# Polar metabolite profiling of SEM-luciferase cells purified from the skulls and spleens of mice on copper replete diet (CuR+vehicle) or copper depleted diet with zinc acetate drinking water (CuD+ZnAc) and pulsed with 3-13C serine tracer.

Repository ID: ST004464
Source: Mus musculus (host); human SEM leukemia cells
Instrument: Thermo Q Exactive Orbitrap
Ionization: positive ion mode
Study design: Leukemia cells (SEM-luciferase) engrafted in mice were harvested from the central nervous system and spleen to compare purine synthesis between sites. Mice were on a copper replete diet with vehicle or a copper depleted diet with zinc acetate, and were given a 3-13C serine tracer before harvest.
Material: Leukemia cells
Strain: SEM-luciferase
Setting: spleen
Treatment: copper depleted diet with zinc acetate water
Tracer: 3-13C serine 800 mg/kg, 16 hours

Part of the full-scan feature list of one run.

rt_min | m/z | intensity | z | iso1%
8.09 | 147.069 | 6.1e5 | - | -
8.09 | 285.048 | 5.2e5 | - | -
8.09 | 149.080 | 4.4e5 | - | -
8.09 | 126.016 | 3.8e5 | - | -
8.09 | 280.093 | 3.6e5 | - | -
8.09 | 110.027 | 3.4e5 | - | -
8.09 | 130.044 | 3.4e5 | - | -
8.09 | 543.942 | 3.1e5 | - | -
8.09 | 305.038 | 2.6e5 | - | -
8.09 | 426.025 | 2.1e5 | - | -
8.09 | 464.007 | 2.1e5 | - | -
8.09 | 164.055 | 1.7e5 | - | -
8.09 | 283.033 | 1.7e5 | - | -
8.09 | 400.123 | 1.7e5 | - | -
8.09 | 271.036 | 1.6e5 | - | -
8.09 | 327.018 | 1.4e5 | - | -
8.09 | 401.047 | 1.4e5 | - | -
8.09 | 192.086 | 1.2e5 | - | -
8.10 | 266.079 | 4.1e5 | - | -
8.10 | 399.012 | 3.4e5 | - | -
8.10 | 185.055 | 2.7e5 | - | -
8.10 | 126.025 | 2.7e5 | - | -
8.10 | 538.987 | 2.6e5 | - | -
8.10 | 248.070 | 2.6e5 | - | -
8.10 | 289.002 | 2.5e5 | - | -
8.10 | 449.025 | 2.5e5 | - | -
8.10 | 409.055 | 2.3e5 | - | -
8.10 | 427.075 | 2.2e5 | - | -
8.10 | 137.045 | 1.5e5 | - | -
8.10 | 270.046 | 1.5e5 | - | -
8.10 | 380.099 | 1.5e5 | - | -
8.12 | 108.011 | 6.6e5 | - | -
8.12 | 143.048 | 6.5e5 | - | -
8.12 | 486.042 | 3.8e5 | - | -
8.12 | 273.011 | 3.0e5 | - | -
8.12 | 773.045 | 2.9e5 | - | -
8.12 | 750.375 | 2.7e5 | - | -
8.12 | 521.961 | 2.6e5 | - | -
8.12 | 366.048 | 2.4e5 | - | -
8.12 | 338.081 | 2.3e5 | - | -
8.12 | 277.093 | 2.2e5 | - | -
8.12 | 500.025 | 2.1e5 | - | -
8.12 | 264.064 | 1.9e5 | - | -
8.12 | 189.030 | 1.7e5 | - | -
8.12 | 204.096 | 1.2e5 | - | -
8.14 | 398.012 | 5.3e5 | - | -
8.14 | 127.021 | 5.2e5 | - | -
8.14 | 523.014 | 3.3e5 | - | -
8.14 | 253.026 | 2.3e5 | - | -
8.14 | 149.999 | 1.4e5 | - | -
8.14 | 103.955 | 1.4e5 | - | -
8.14 | 240.043 | 1.4e5 | - | -
8.16 | 322.063 | 4.5e5 | - | -
8.16 | 130.054 | 3.2e5 | - | -
8.16 | 115.039 | 2.2e5 | - | -
8.16 | 260.069 | 2.0e5 | - | -
8.16 | 365.031 | 1.1e5 | - | -
8.18 | 391.028 | 3.8e5 | - | -
8.18 | 476.041 | 3.2e5 | - | -
8.18 | 193.053 | 3.1e5 | - | -
8.18 | 393.063 | 2.8e5 | - | -
8.18 | 384.058 | 2.2e5 | - | -
8.18 | 395.060 | 2.1e5 | - | -
8.18 | 340.332 | 1.6e5 | - | -
8.18 | 324.009 | 1.6e5 | - | -
8.18 | 126.060 | 1.3e5 | - | -
8.18 | 228.228 | 1.2e5 | - | -
8.20 | 126.027 | 4.0e5 | - | -
8.20 | 127.019 | 2.2e5 | - | -
8.20 | 112.075 | 1.0e5 | - | -
8.22 | 413.983 | 2.9e5 | - | -
8.22 | 172.079 | 1.8e5 | - | -
8.22 | 332.548 | 1.6e5 | - | -
8.22 | 130.089 | 1.0e5 | - | -
8.24 | 210.059 | 7.0e5 | - | -
8.24 | 147.082 | 6.3e5 | - | -
8.24 | 148.073 | 5.5e5 | - | -
8.24 | 130.054 | 3.8e5 | - | -
8.24 | 200.024 | 2.4e5 | - | -
8.24 | 208.043 | 1.9e5 | - | -
8.24 | 413.016 | 1.8e5 | - | -
8.24 | 310.299 | 1.8e5 | - | -
8.24 | 147.066 | 1.3e5 | - | -
8.24 | 130.021 | 1.3e5 | - | -
8.24 | 228.119 | 9.5e4 | - | -
8.26 | 324.079 | 7.0e5 | - | -
8.26 | 388.992 | 4.8e5 | - | -
8.26 | 418.939 | 3.4e5 | - | -
8.26 | 130.045 | 3.1e5 | - | -
8.26 | 414.039 | 1.5e5 | - | -
8.26 | 279.061 | 1.5e5 | - | -
8.26 | 214.226 | 1.1e5 | - | -
8.26 | 406.093 | 9.3e4 | - | -
8.28 | 229.114 | 4.9e5 | - | -
8.28 | 85.028 | 3.0e5 | - | -
8.28 | 236.072 | 2.4e5 | - | -
8.28 | 249.054 | 2.2e5 | - | -
8.28 | 306.070 | 2.2e5 | - | -
8.28 | 131.046 | 2.1e5 | - | -
8.28 | 337.017 | 2.0e5 | - | -
8.28 | 323.047 | 1.9e5 | - | -
8.28 | 395.006 | 1.9e5 | - | -
8.28 | 104.110 | 1.8e5 | - | -
8.28 | 190.118 | 1.2e5 | - | -
8.28 | 325.099 | 1.2e5 | - | -
8.28 | 160.180 | 1.2e5 | - | -
8.28 | 144.138 | 9.6e4 | - | -
8.30 | 113.023 | 5.3e5 | - | -
8.30 | 553.029 | 2.3e5 | - | -
8.30 | 230.061 | 2.1e5 | - | -
8.30 | 261.061 | 1.1e5 | - | -
8.30 | 424.340 | 9.9e4 | - | -
8.30 | 180.101 | 9.3e4 | - | -
8.31 | 374.022 | 5.9e5 | - | -
8.31 | 314.972 | 5.4e5 | - | -
8.31 | 111.007 | 3.6e5 | - | -
8.31 | 350.004 | 3.5e5 | - | -
8.31 | 313.000 | 3.3e5 | - | -
8.31 | 112.086 | 3.0e5 | - | -
8.31 | 370.068 | 3.0e5 | - | -
8.31 | 370.079 | 2.8e5 | - | -
8.31 | 296.961 | 2.8e5 | - | -
8.31 | 430.039 | 2.8e5 | - | -
8.31 | 333.032 | 2.7e5 | - | -
8.31 | 557.022 | 2.5e5 | - | -
8.31 | 73.076 | 2.4e5 | - | -
8.31 | 220.078 | 2.1e5 | - | -
8.31 | 363.046 | 2.0e5 | - | -
8.31 | 551.070 | 2.0e5 | - | -
8.31 | 412.067 | 1.8e5 | - | -
8.31 | 97.028 | 1.7e5 | - | -
8.31 | 182.044 | 1.7e5 | - | -
8.31 | 427.973 | 1.3e5 | - | -
8.31 | 198.075 | 1.1e5 | - | -
8.31 | 138.091 | 1.1e5 | - | -
8.31 | 401.048 | 9.7e4 | - | -
8.33 | 337.060 | 4.4e5 | - | -
8.33 | 159.028 | 4.3e5 | - | -
8.33 | 142.021 | 2.8e5 | - | -
8.33 | 297.070 | 1.7e5 | - | -
8.33 | 414.102 | 1.7e5 | - | -
8.33 | 347.081 | 1.4e5 | - | -
8.33 | 332.104 | 1.3e5 | - | -
8.33 | 116.143 | 1.1e5 | - | -
8.33 | 219.054 | 1.1e5 | - | -
8.33 | 208.168 | 1.0e5 | - | -
8.35 | 176.055 | 2.3e5 | - | -
8.37 | 377.009 | 4.1e5 | - | -
8.37 | 321.065 | 4.1e5 | - | -
8.37 | 253.086 | 3.8e5 | - | -
8.37 | 159.157 | 1.5e5 | - | -
8.37 | 105.104 | 1.3e5 | - | -
8.37 | 227.052 | 1.3e5 | - | -
8.39 | 434.995 | 6.0e5 | - | -
8.39 | 255.011 | 4.4e5 | - | -
8.39 | 218.063 | 3.6e5 | - | -
8.39 | 195.068 | 2.5e5 | - | -
8.39 | 104.110 | 1.9e5 | - | -
8.39 | 553.966 | 1.6e5 | - | -
8.39 | 143.081 | 1.6e5 | - | -
8.39 | 275.066 | 1.4e5 | - | -
8.39 | 204.085 | 1.2e5 | - | -
8.39 | 353.308 | 1.1e5 | - | -
8.39 | 157.133 | 9.9e4 | - | -
8.41 | 258.053 | 1.7e5 | - | -
8.41 | 339.055 | 1.0e5 | - | -
8.41 | 364.107 | 9.6e4 | - | -
8.43 | 245.071 | 2.2e5 | - | -
8.43 | 397.995 | 2.2e5 | - | -
8.43 | 215.064 | 1.9e5 | - | -
8.43 | 168.011 | 1.2e5 | - | -
8.43 | 665.431 | 1.0e5 | - | -
8.43 | 137.065 | 1.0e5 | - | -
8.45 | 460.990 | 4.6e5 | - | -
8.45 | 210.078 | 2.7e5 | - | -
8.45 | 428.115 | 2.5e5 | - | -
8.45 | 742.060 | 2.5e5 | - | -
8.45 | 537.007 | 2.0e5 | - | -
8.45 | 157.060 | 1.4e5 | - | -
8.45 | 210.195 | 1.3e5 | - | -
8.45 | 188.055 | 1.2e5 | - | -
8.47 | 329.047 | 5.4e5 | - | -
8.47 | 415.062 | 5.3e5 | - | -
8.47 | 743.056 | 4.9e5 | 1 | 30
8.47 | 329.034 | 3.8e5 | - | -
8.47 | 375.034 | 3.5e5 | - | -
8.47 | 239.062 | 2.4e5 | - | -
8.47 | 444.109 | 1.8e5 | - | -
8.47 | 326.094 | 1.5e5 | - | -
8.47 | 566.027 | 1.2e5 | - | -
8.47 | 193.001 | 1.0e5 | - | -
8.49 | 257.071 | 6.9e5 | 1 | 20
8.49 | 87.055 | 6.4e5 | - | -
8.49 | 345.026 | 4.9e5 | - | -
8.49 | 375.073 | 3.3e5 | - | -
8.49 | 340.071 | 2.5e5 | - | -
8.49 | 179.043 | 2.2e5 | - | -
8.49 | 449.064 | 1.5e5 | - | -
8.49 | 120.044 | 1.3e5 | - | -
8.49 | 181.990 | 1.1e5 | - | -
8.49 | 255.201 | 9.7e4 | - | -
8.51 | 116.034 | 5.4e5 | - | -
8.51 | 363.036 | 3.7e5 | - | -
8.51 | 190.070 | 1.9e5 | - | -
8.51 | 238.087 | 1.5e5 | - | -
8.51 | 156.149 | 1.3e5 | - | -
8.51 | 126.054 | 1.1e5 | - | -
8.53 | 434.052 | 4.0e5 | 1 | 47
8.53 | 365.977 | 2.8e5 | - | -
8.53 | 200.183 | 2.1e5 | - | -
8.53 | 211.167 | 1.6e5 | - | -
8.53 | 367.973 | 1.4e5 | - | -
8.53 | 113.034 | 1.2e5 | - | -
8.53 | 170.044 | 1.0e5 | - | -
8.54 | 301.041 | 6.8e5 | - | -
8.54 | 126.102 | 3.5e5 | - | -
8.54 | 364.039 | 3.0e5 | - | -
8.54 | 290.077 | 1.5e5 | - | -
8.54 | 350.310 | 1.1e5 | - | -
8.56 | 172.060 | 3.5e5 | - | -
8.56 | 419.088 | 3.4e5 | - | -
8.56 | 299.061 | 2.9e5 | - | -
8.56 | 372.025 | 2.4e5 | - | -
8.56 | 550.031 | 2.3e5 | - | -
8.56 | 252.101 | 2.2e5 | - | -
8.56 | 227.110 | 2.0e5 | - | -
8.58 | 281.052 | 6.9e5 | - | -
8.58 | 114.054 | 6.5e5 | - | -
8.58 | 73.273 | 4.5e5 | - | -
8.58 | 390.999 | 4.2e5 | - | -
8.58 | 130.054 | 3.5e5 | - | -
8.58 | 96.044 | 2.2e5 | - | -
8.58 | 175.071 | 1.8e5 | - | -
8.58 | 129.102 | 1.7e5 | - | -
8.58 | 750.375 | 1.6e5 | - | -
8.58 | 109.101 | 1.1e5 | - | -
8.60 | 508.077 | 6.3e5 | 1 | 32
8.60 | 567.021 | 3.5e5 | - | -
8.60 | 675.084 | 2.2e5 | - | -
8.62 | 292.955 | 5.2e5 | - | -
8.62 | 107.065 | 4.6e5 | - | -
8.62 | 293.115 | 4.4e5 | - | -
8.62 | 89.054 | 4.3e5 | - | -
8.62 | 346.045 | 3.3e5 | - | -
8.62 | 512.040 | 3.2e5 | - | -
8.62 | 319.056 | 2.8e5 | - | -
8.62 | 177.090 | 2.2e5 | - | -
8.62 | 91.713 | 2.1e5 | - | -
8.62 | 135.060 | 2.0e5 | - | -
8.62 | 101.115 | 1.7e5 | - | -
8.62 | 167.033 | 1.3e5 | - | -
8.64 | 131.033 | 6.3e5 | - | -
8.64 | 79.043 | 4.0e5 | - | -
8.64 | 323.095 | 2.2e5 | - | -
8.64 | 168.068 | 2.1e5 | - | -
8.64 | 374.085 | 2.1e5 | - | -
8.64 | 280.152 | 1.8e5 | - | -
8.64 | 143.045 | 1.6e5 | - | -
8.64 | 160.055 | 1.3e5 | - | -
8.66 | 529.025 | 5.7e5 | - | -
8.66 | 148.070 | 3.9e5 | - | -
8.66 | 148.110 | 3.1e5 | - | -
8.66 | 255.040 | 3.0e5 | - | -
8.66 | 661.046 | 2.7e5 | - | -
8.66 | 732.986 | 2.4e5 | - | -
8.66 | 729.017 | 2.2e5 | - | -
8.66 | 203.061 | 1.8e5 | - | -
8.68 | 353.007 | 6.4e5 | - | -
8.68 | 943.163 | 5.5e5 | 1 | 68
8.68 | 271.069 | 4.9e5 | - | -
8.68 | 118.061 | 4.2e5 | - | -
8.68 | 484.073 | 4.2e5 | - | -
8.68 | 148.013 | 3.6e5 | - | -
8.68 | 468.105 | 3.1e5 | - | -
8.68 | 86.060 | 2.3e5 | - | -
8.68 | 667.051 | 2.2e5 | - | -
8.68 | 178.158 | 2.2e5 | - | -
8.68 | 499.030 | 1.9e5 | - | -
8.68 | 593.096 | 1.7e5 | - | -
8.70 | 647.112 | 3.3e5 | - | -
8.70 | 735.021 | 2.7e5 | - | -
8.70 | 136.039 | 2.3e5 | - | -
8.70 | 252.076 | 1.7e5 | - | -
8.70 | 175.147 | 1.6e5 | - | -
8.72 | 79.043 | 4.8e5 | - | -
8.72 | 351.134 | 4.3e5 | - | -
8.72 | 396.177 | 3.2e5 | - | -
8.72 | 255.201 | 2.5e5 | - | -
8.72 | 87.091 | 2.3e5 | - | -
8.72 | 424.341 | 2.3e5 | - | -
8.72 | 78.765 | 2.1e5 | - | -
8.72 | 184.067 | 1.9e5 | - | -
8.72 | 537.007 | 1.7e5 | - | -
8.72 | 71.938 | 1.6e5 | - | -
8.72 | 226.119 | 1.6e5 | - | -
8.74 | 535.029 | 6.3e5 | 1 | 28
8.74 | 315.087 | 4.9e5 | - | -
8.74 | 387.120 | 2.4e5 | - | -
8.74 | 390.062 | 2.0e5 | - | -
8.74 | 131.085 | 1.9e5 | - | -
8.74 | 150.112 | 1.4e5 | - | -
8.75 | 210.194 | 2.5e5 | - | -
8.75 | 192.024 | 1.6e5 | - | -
8.75 | 224.125 | 1.2e5 | - | -
8.77 | 520.081 | 1.9e5 | - | -
8.77 | 112.075 | 1.8e5 | - | -
8.77 | 533.353 | 1.7e5 | - | -
8.77 | 200.127 | 1.5e5 | - | -
8.77 | 133.079 | 1.2e5 | - | -
8.79 | 198.052 | 3.9e5 | - | -
8.79 | 448.079 | 3.5e5 | - | -
8.79 | 114.110 | 1.9e5 | - | -
8.79 | 290.231 | 1.6e5 | - | -
8.79 | 120.044 | 1.5e5 | - | -
8.81 | 584.112 | 2.7e5 | - | -
8.81 | 209.042 | 2.7e5 | - | -
8.81 | 723.480 | 2.4e5 | - | -
8.81 | 752.483 | 1.9e5 | - | -
8.81 | 658.476 | 1.7e5 | - | -
8.81 | 136.111 | 1.6e5 | - | -
8.81 | 282.123 | 1.5e5 | - | -
8.83 | 115.050 | 2.6e5 | - | -
8.83 | 353.308 | 1.9e5 | - | -
8.83 | 101.107 | 1.3e5 | - | -
8.83 | 167.081 | 1.1e5 | - | -
8.85 | 409.055 | 3.5e5 | - | -
8.85 | 358.055 | 2.4e5 | - | -
8.85 | 388.235 | 2.2e5 | - | -
8.85 | 323.083 | 2.1e5 | - | -
8.85 | 367.972 | 1.7e5 | - | -
8.85 | 174.127 | 1.7e5 | - | -
8.85 | 761.556 | 1.4e5 | - | -
8.85 | 489.332 | 1.4e5 | - | -
8.85 | 234.092 | 1.4e5 | - | -
8.85 | 109.101 | 1.3e5 | - | -
8.85 | 236.091 | 1.2e5 | - | -
8.87 | 92.046 | 5.0e5 | - | -
8.87 | 74.023 | 3.9e5 | - | -
8.87 | 444.306 | 3.4e5 | - | -
8.87 | 157.060 | 3.0e5 | - | -
8.87 | 214.069 | 2.4e5 | - | -
8.87 | 819.098 | 2.4e5 | - | -
8.87 | 251.179 | 2.2e5 | - | -
8.87 | 156.149 | 2.2e5 | - | -
8.87 | 121.044 | 2.0e5 | - | -
8.87 | 116.143 | 1.9e5 | - | -
8.87 | 376.024 | 1.7e5 | - | -
8.87 | 398.991 | 1.6e5 | - | -
8.87 | 77.027 | 1.5e5 | - | -
8.87 | 328.096 | 1.5e5 | - | -
8.87 | 140.034 | 1.5e5 | - | -
8.87 | 159.028 | 1.4e5 | - | -
8.87 | 250.982 | 1.3e5 | - | -
8.89 | 355.051 | 3.6e5 | - | -
8.89 | 411.055 | 2.4e5 | - | -
8.89 | 254.102 | 2.2e5 | - | -
8.89 | 185.070 | 2.2e5 | - | -
8.89 | 406.093 | 1.7e5 | - | -
8.91 | 116.070 | 7.0e5 | - | -
8.91 | 182.164 | 4.8e5 | - | -
8.91 | 177.099 | 2.0e5 | - | -
8.91 | 245.188 | 1.7e5 | - | -
8.91 | 236.972 | 1.6e5 | - | -
8.91 | 180.065 | 1.6e5 | - | -
8.91 | 200.102 | 1.5e5 | - | -
8.91 | 323.094 | 1.3e5 | - | -
8.93 | 196.060 | 5.0e5 | - | -
8.93 | 115.086 | 3.5e5 | - | -
8.93 | 198.084 | 2.8e5 | - | -
8.93 | 298.028 | 2.5e5 | - | -
8.93 | 321.065 | 2.3e5 | - | -
8.93 | 312.103 | 2.2e5 | - | -
8.93 | 570.096 | 2.2e5 | - | -
8.93 | 786.569 | 2.2e5 | - | -
8.93 | 118.065 | 2.0e5 | - | -
8.93 | 70.065 | 1.8e5 | - | -
8.93 | 163.132 | 1.7e5 | - | -
8.93 | 178.008 | 1.6e5 | - | -
8.95 | 124.999 | 2.7e5 | - | -
8.95 | 400.284 | 2.4e5 | - | -
8.95 | 461.332 | 2.3e5 | - | -
8.95 | 522.008 | 2.2e5 | - | -
8.95 | 261.053 | 2.0e5 | - | -
8.95 | 144.157 | 1.9e5 | - | -
8.95 | 283.165 | 1.8e5 | - | -
8.95 | 232.038 | 1.8e5 | - | -
8.95 | 382.023 | 1.7e5 | - | -
8.95 | 468.360 | 1.6e5 | - | -
8.95 | 368.980 | 1.6e5 | - | -
8.95 | 432.255 | 1.4e5 | - | -
8.95 | 512.383 | 1.4e5 | - | -
8.95 | 162.054 | 1.4e5 | - | -
8.95 | 212.053 | 1.3e5 | - | -
8.95 | 380.318 | 1.3e5 | - | -
8.97 | 528.021 | 5.9e5 | - | -
8.97 | 298.085 | 4.3e5 | - | -
8.97 | 119.085 | 2.8e5 | - | -
8.97 | 435.194 | 2.2e5 | - | -
8.97 | 302.008 | 2.0e5 | - | -
8.97 | 262.995 | 2.0e5 | - | -
